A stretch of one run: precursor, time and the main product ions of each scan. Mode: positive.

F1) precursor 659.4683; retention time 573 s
87.0444 11
153.1322 12
213.1555 10
242.8539 10
313.1958 10
333.1816 11
351.2251 10
363.1741 9
381.1845 10
383.1430 11
383.1567 19
383.1880 14
439.2060 38
439.2740 12
474.8210 11
480.4602 15
495.2669 100
495.3905 10
506.7725 12
529.9717 11
539.3488 12
551.3286 94
552.3394 21
573.3775 11
581.3689 10
607.3909 53
657.1801 11
659.4705 76

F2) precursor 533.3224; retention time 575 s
107.9709 19
147.1210 20
158.9600 22
176.0660 24
256.1824 19
271.1129 19
282.2804 19
283.3056 18
291.0096 20
291.0809 27
321.2054 23
323.8100 22
347.1388 70
349.1378 19
361.2311 21
403.2022 100
404.2050 34
434.3116 19
436.5350 23
443.2895 21
459.2643 64
460.2680 31
498.3757 19
515.3264 26
531.3115 18
531.3486 21
531.4435 18
533.3251 49

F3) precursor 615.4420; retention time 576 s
89.0608 10
133.0864 10
140.0727 9
143.1076 14
145.0882 11
155.1485 9
170.2131 14
183.9156 11
184.8898 9
185.0793 11
228.2143 10
284.8101 11
288.1951 9
289.1780 10
299.6906 9
313.2096 10
315.2041 9
327.3217 9
405.2993 9
446.2874 11
451.3623 9
458.3280 9
545.3204 10
556.9502 9
566.9453 12
570.2444 10
611.8497 10
615.4409 100

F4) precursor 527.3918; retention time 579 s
97.1009 5
107.0847 5
109.0977 7
125.0929 7
127.0952 5
149.0323 8
183.1617 5
187.1216 7
192.1421 5
222.9775 5
239.1600 5
259.1794 7
287.1907 6
308.1923 5
345.1420 6
345.2491 5
347.2035 6
348.1993 6
354.9646 5
385.2163 6
387.9719 6
403.1975 6
413.3073 5
417.2165 6
486.4225 5
502.3298 6
524.3679 6
527.3912 100

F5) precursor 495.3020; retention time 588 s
97.1008 8
102.0939 9
102.1260 9
107.0867 10
124.1097 8
132.1031 8
135.1201 10
149.0297 9
173.1304 7
175.1450 9
176.0750 10
192.1833 8
244.8375 9
250.9942 10
251.0761 9
258.2103 8
283.8147 7
316.8015 10
341.1462 11
363.1640 10
397.3885 8
413.2705 14
418.4311 9
452.2963 9
476.8459 10
478.6882 8
493.5503 8
495.2989 100

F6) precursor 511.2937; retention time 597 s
95.0876 11
109.0996 14
151.1460 9
160.1528 10
175.0371 10
176.0665 10
184.8885 11
191.1803 9
217.1442 10
224.8989 11
237.1686 15
254.2516 10
256.2608 13
299.2984 9
339.3529 10
441.3414 9
445.3639 9
448.7180 10
455.4258 9
467.2831 11
487.3429 9
493.1794 10
508.2998 23
508.5846 13
509.2811 9
509.3146 9
509.5504 11
511.2932 100

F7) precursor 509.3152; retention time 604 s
107.9686 10
123.1176 11
133.0843 9
159.0358 7
164.9766 10
184.8852 14
195.1244 11
199.2446 11
200.1379 11
213.0631 12
235.1652 11
240.0897 8
255.2391 10
283.2663 7
284.8142 7
288.1554 12
341.1800 9
342.9926 10
362.3931 11
363.7946 11
377.3525 8
381.3272 11
389.1872 10
425.4350 8
430.9265 15
458.1973 9
493.4413 10
509.3153 100

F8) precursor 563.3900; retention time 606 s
133.1014 14
241.3047 14
249.1901 12
270.8551 13
273.1534 13
280.1664 14
282.2814 30
291.9437 14
306.2656 14
309.3592 15
310.3105 15
349.2317 48
350.2368 14
379.2430 13
431.2441 14
434.2422 13
444.3083 16
463.3864 15
466.8244 16
508.8831 14
515.3108 15
516.3131 13
524.4312 12
560.3792 13
560.4498 13
560.5190 13
561.3298 33
563.3887 100

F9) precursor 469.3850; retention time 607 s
82.9468 13
90.9753 12
101.0642 12
103.0524 12
121.1010 11
135.0048 14
143.0199 11
149.1028 11
184.8898 15
191.0663 11
193.1936 11
198.9612 13
200.9598 11
205.1408 12
231.0192 10
239.1448 11
275.2602 11
286.1767 12
331.1784 12
370.2841 11
372.3872 10
430.4023 16
449.2919 19
466.4207 10
466.4851 12
466.5295 17
467.5341 12
469.3840 100

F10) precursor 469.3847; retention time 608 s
95.0878 5
133.1057 5
168.8931 5
197.1201 6
251.2305 5
260.1626 6
266.2451 5
279.9431 5
280.2093 6
311.3058 5
316.1508 7
323.2311 6
326.6820 5
337.2945 5
338.1238 6
355.2452 5
387.9873 5
400.3601 6
412.2245 7
413.2625 5
425.3234 6
452.3521 6
456.7125 7
466.5333 5
467.3264 5
467.3951 7
467.5370 6
469.3853 100

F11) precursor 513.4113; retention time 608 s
99.0437 7
115.1169 6
125.0639 6
135.0531 7
137.0751 7
169.0765 7
170.0628 7
177.0680 7
188.0772 6
225.1347 6
227.1825 7
233.0204 7
256.2616 7
265.9792 7
284.8136 6
288.2054 6
302.1461 8
343.1318 6
372.1795 6
393.3309 7
396.3805 6
402.2318 8
409.2834 7
457.2947 7
457.8475 8
471.3100 7
495.3630 7
513.4114 100

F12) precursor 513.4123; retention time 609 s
151.0753 10
180.0674 11
187.0944 10
195.1407 9
203.0546 11
228.2385 12
233.1480 9
244.0606 12
249.7864 9
254.2438 10
256.2636 24
280.8653 9
283.2638 10
295.1723 9
295.8034 9
338.3360 9
345.2342 10
401.2184 11
423.3048 10
424.2337 10
426.7679 11
441.3085 10
457.2769 12
458.2987 9
458.3710 11
466.0468 10
511.4043 18
513.4144 100

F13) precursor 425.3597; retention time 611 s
109.0666 14
123.1219 10
158.1043 11
163.1582 8
165.1142 9
167.0998 9
180.0808 10
182.0629 11
184.8896 11
187.9192 9
188.1646 9
190.9041 9
200.2107 11
216.9805 13
228.8877 10
279.7105 10
297.2182 9
322.3205 8
324.3258 9
325.2071 8
329.0724 11
337.3275 10
353.2474 12
368.2667 12
397.3813 13
423.2026 12
423.3163 17
425.3593 100

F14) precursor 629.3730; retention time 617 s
92.0380 12
160.0445 10
176.0615 12
183.0913 10
221.1433 12
259.1371 10
267.0269 12
269.8246 10
283.2666 11
288.2049 10
333.1519 10
379.2302 12
422.2697 11
445.2859 11
461.3883 10
479.2487 10
483.2259 11
503.4609 11
533.0781 10
555.4868 10
570.3482 10
583.0563 10
593.2722 11
610.5466 11
620.3507 13
626.4046 12
627.5426 14
629.3679 100

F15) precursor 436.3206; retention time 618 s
177.0602 5
184.8982 5
191.0632 4
200.0137 5
214.0008 6
227.1135 5
250.9753 4
252.8747 5
255.1210 4
264.2312 5
287.2679 6
297.2419 4
298.0651 5
310.8499 5
312.2991 4
316.0447 4
319.2937 4
322.6915 4
331.1272 5
333.2322 4
343.3343 5
369.1668 4
372.2944 4
376.2827 4
380.2612 6
382.2757 5
422.3112 6
436.3213 100

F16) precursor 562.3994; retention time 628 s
135.0046 8
184.8875 15
221.0638 8
281.2943 23
282.2780 100
282.3253 10
288.1986 9
299.3085 22
307.1136 20
307.1390 8
309.3292 27
310.3095 86
327.3381 17
363.1697 45
364.1709 13
419.2326 35
450.2018 9
474.2622 9
494.9207 8
515.3180 10
524.9905 9
538.8594 10
559.3684 10
559.5161 18
560.1987 9
560.3848 12
560.3960 12
560.5147 29

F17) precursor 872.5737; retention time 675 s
87.0445 28
115.0805 22
117.0939 50
133.1056 20
145.0868 35
177.1157 27
200.1189 29
203.1259 61
235.1553 27
240.2522 23
258.1555 23
267.1668 21
273.2119 21
302.7058 26
314.0403 23
423.1856 21
433.8270 30
535.8819 23
573.2959 24
635.0735 24
690.9838 23
728.0095 22
760.7670 28
785.5184 20
870.0481 20
870.0964 31
870.6041 33
872.5757 100

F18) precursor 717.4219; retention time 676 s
109.1017 18
157.1157 13
158.9701 13
192.0371 13
193.1547 16
195.1349 20
216.9567 15
226.9516 15
229.8870 19
243.9414 12
260.1559 15
284.8234 13
291.2233 17
294.9431 12
331.1631 14
370.7730 13
371.1520 14
430.3889 14
443.1012 19
488.6733 13
497.2778 100
497.3351 16
497.3743 14
498.2730 26
605.2878 13
651.6168 14
715.6187 12
717.4301 24

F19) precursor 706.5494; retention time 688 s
86.0973 18
117.0960 25
169.9382 12
175.1844 11
176.0617 13
218.9436 13
226.9554 13
258.1449 16
260.1636 100
261.1696 47
262.1735 13
302.2149 13
330.2341 11
375.2536 12
408.8810 12
454.7684 11
458.3619 11
465.7931 13
495.4202 12
497.2892 11
519.3753 13
575.1348 11
591.9661 11
626.4115 17
639.0676 11
660.9619 11
693.5468 12
703.4432 12

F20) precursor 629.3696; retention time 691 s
90.9767 5
107.9635 6
130.1608 6
138.9007 4
158.9589 4
162.0497 4
191.0241 7
226.8701 6
226.9473 13
226.9779 4
227.2026 5
265.1932 4
285.2018 6
310.8348 5
312.0802 4
360.9089 4
380.9695 4
423.0126 6
439.2751 5
461.2165 5
497.2699 6
505.3885 6
565.7889 6
621.9546 8
626.3598 6
626.9022 5
627.5480 5
629.3686 100

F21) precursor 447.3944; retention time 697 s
98.9393 16
135.0004 14
165.0916 12
175.0378 10
176.0671 42
181.9508 9
202.9575 11
208.9570 9
258.0833 9
300.0187 14
312.0438 24
326.1012 9
336.9345 10
376.8703 9
380.9644 9
381.2943 9
388.2509 15
399.2388 16
404.9767 9
413.2678 11
416.8805 11
428.9690 9
430.1680 9
436.7985 12
444.3425 9
444.4598 9
445.2433 100
445.3326 15

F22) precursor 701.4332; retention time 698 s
97.0756 11
153.8839 12
172.0315 9
216.9313 10
226.9549 12
258.1473 18
259.1768 9
282.0768 12
301.2114 12
325.9434 10
394.2751 11
419.2707 13
430.0651 12
465.3532 11
468.2309 12
492.9961 13
495.3647 13
496.0109 10
631.4794 13
668.1033 11
671.4525 11
680.7827 13
683.5657 11
689.5871 11
698.4607 10
698.9601 13
699.4580 32
701.4349 100

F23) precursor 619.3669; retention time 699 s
90.9753 14
162.0505 12
164.1170 10
165.9199 12
175.0373 9
176.0646 18
220.9517 15
227.0512 9
232.2110 14
329.2407 14
342.2047 10
358.2756 9
403.8684 9
415.3183 11
436.9595 10
485.2568 10
487.0145 13
487.3150 11
557.4858 13
574.3558 19
591.9717 12
601.3142 11
615.1938 10
616.4221 11
616.5509 11
617.4147 10
617.4752 14
619.3680 100

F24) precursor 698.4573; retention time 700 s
87.0475 89
175.1268 51
207.1300 61
208.1010 51
217.1709 48
221.1586 62
226.9700 51
229.1375 50
258.1658 56
297.2765 51
303.1665 58
325.8062 54
365.9053 56
378.8054 48
429.1286 59
547.8400 49
561.9302 50
567.3176 48
587.5207 93
587.9641 55
623.3815 68
631.4977 58
639.4958 49
679.4484 95
680.4385 100
680.4566 94
681.4604 55
696.3831 50

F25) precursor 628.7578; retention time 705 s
117.0893 8
135.0069 7
175.1502 9
176.1356 7
186.1220 10
215.1481 7
218.9290 7
226.9445 12
243.1854 8
293.1915 9
304.9826 7
344.8941 7
356.2086 9
371.2480 7
384.3228 7
418.2398 7
438.2897 7
461.0174 9
474.3152 13
530.3746 26
531.3726 8
532.3959 7
558.5135 11
571.0945 7
586.4391 100
587.4443 12
626.9172 8
628.7524 8

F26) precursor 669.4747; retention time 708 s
86.0963 11
138.9058 13
149.9849 14
282.1692 11
299.1643 15
312.2991 17
329.2523 16
354.9903 12
363.1835 12
413.2703 12
418.2493 17
467.1843 13
474.3166 51
475.3139 27
476.3309 13
484.1839 14
496.1019 12
512.5640 15
513.8405 17
530.3732 100
531.3750 27
586.4343 64
587.4345 17
600.5435 11
600.9893 12
608.4096 19
626.0286 13
667.5652 25

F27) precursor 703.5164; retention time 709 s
99.0853 15
135.0022 16
175.0356 17
226.9486 23
244.1441 25
244.9785 17
255.1621 16
260.1640 100
324.2036 17
351.9515 21
397.2314 16
418.2577 16
419.2440 16
474.3108 65
475.3080 16
477.3448 18
530.3818 47
530.4929 20
531.3750 65
550.9423 18
586.4356 75
587.4467 36
626.9189 16
639.0574 17
645.3637 24
655.4434 17
684.5817 18
701.4192 52

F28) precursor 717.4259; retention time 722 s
87.0501 9
107.9670 12
158.9855 12
174.9507 8
226.9484 25
247.9740 9
276.9481 10
310.1709 12
325.9392 8
329.2638 10
352.9022 8
368.3510 8
416.2996 8
420.8914 11
432.0784 10
489.7650 10
497.2815 100
498.2830 36
545.3663 8
548.9531 8
549.8943 9
564.0627 9
607.4039 8
650.2642 8
663.3472 9
677.4295 8
715.4184 10
717.4271 15

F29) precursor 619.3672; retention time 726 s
107.9670 10
135.0093 10
158.9681 10
162.0454 11
174.0472 10
176.0672 19
181.0826 10
193.0222 13
198.9498 10
202.0150 10
238.8987 14
249.8336 11
259.1025 12
312.0396 10
316.8513 11
321.9352 11
349.9486 10
352.7993 11
382.8322 10
462.2353 10
472.2775 10
489.4435 11
504.4215 13
525.0911 11
532.7764 13
580.9858 11
617.4017 11
619.3659 100

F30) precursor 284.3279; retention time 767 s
58.0104 8
86.0010 8
93.0551 9
130.0631 8
132.0818 7
141.9511 10
146.0575 43
148.0695 8
148.1735 8
174.0533 16
175.0614 43
176.0754 10
184.1088 9
184.9649 12
186.0127 9
186.0532 100
187.0574 14
188.0380 8
188.0652 28
189.0736 13
189.1273 8
200.0672 8
200.1027 12
202.0868 13
216.1046 15
253.2561 9
282.1812 9
284.3296 19

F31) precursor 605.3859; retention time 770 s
93.0576 17
219.1764 12
284.8238 15
294.8650 12
296.2286 9
332.9677 10
365.2781 10
407.1910 11
417.2570 9
437.2504 10
473.3884 17
513.0212 13
518.4703 10
536.1543 12
536.9463 13
537.2596 12
537.3940 100
538.4009 19
539.3923 18
559.3507 14
561.5768 14
578.5350 11
597.6685 10
601.4653 15
603.3340 10
603.4100 74
603.4865 10
605.3870 11

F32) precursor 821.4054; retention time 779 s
141.9844 6
143.1189 5
155.0934 5
155.1145 6
156.1375 5
157.1351 4
158.9639 8
161.0592 6
161.1046 4
200.1169 7
229.1363 7
296.1826 5
446.9705 4
448.0050 4
488.3202 11
503.3212 4
505.2676 4
607.3710 4
618.3651 5
644.3832 5
668.0158 6
669.9712 6
675.4402 4
685.4327 100
686.4355 51
687.4369 12
786.6249 4
787.0152 5

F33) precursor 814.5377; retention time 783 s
150.0555 12
150.1237 13
151.0874 16
152.0885 11
152.1252 16
153.1401 12
154.0980 14
158.9677 10
216.9188 11
229.1372 18
258.1559 17
316.2462 13
365.2588 14
607.4077 10
613.3455 12
663.4513 22
664.4550 14
685.4358 100
685.5219 16
685.6124 12
686.4335 80
687.4364 24
688.4484 12
743.4636 10
772.9647 13
790.8599 10
812.2408 19
814.5453 12

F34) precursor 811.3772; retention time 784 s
88.0484 14
110.0252 12
117.0892 12
133.0800 16
144.1123 14
145.1045 13
146.1528 13
148.0793 16
148.1084 14
150.1061 11
151.0856 12
151.1259 12
152.1171 13
153.1217 11
167.1093 12
175.1365 12
226.9480 14
288.2278 17
319.2109 13
369.8767 15
495.2642 11
505.3080 13
553.3276 13
685.4307 100
686.4396 69
687.4305 21
687.4651 13
797.5350 12

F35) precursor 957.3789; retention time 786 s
158.9607 13
201.1198 9
216.9243 6
226.9498 100
228.9499 6
244.1625 6
252.8731 10
258.1555 7
261.1795 8
291.1619 7
293.1803 8
294.9360 22
295.9395 7
319.2008 8
351.1871 6
352.8991 7
375.2762 9
385.7694 6
457.2780 6
488.9233 7
562.3387 7
685.4368 22
686.4317 8
687.4499 6
691.6782 6
791.1661 7
863.2001 7
955.7032 7

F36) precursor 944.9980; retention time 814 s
177.0081 41
191.8279 48
274.9431 28
290.9284 32
452.0638 30
591.9905 52
719.1866 44
722.2233 36
745.6931 46
756.6115 30
761.6890 60
770.6305 38
770.7740 32
772.3311 45
773.1434 31
783.2474 32
796.0901 47
796.6736 42
799.4984 33
830.9016 39
841.7960 32
848.0192 31
851.8559 30
876.4107 36
922.0378 29
925.4236 34
943.4716 31
945.0038 100

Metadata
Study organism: Homo sapiens
MS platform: maXis
Preparation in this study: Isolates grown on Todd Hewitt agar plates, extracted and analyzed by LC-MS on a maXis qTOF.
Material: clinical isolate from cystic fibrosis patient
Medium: Todd Hewitt agar
Study: CF Strains Todd Hewitt Agar
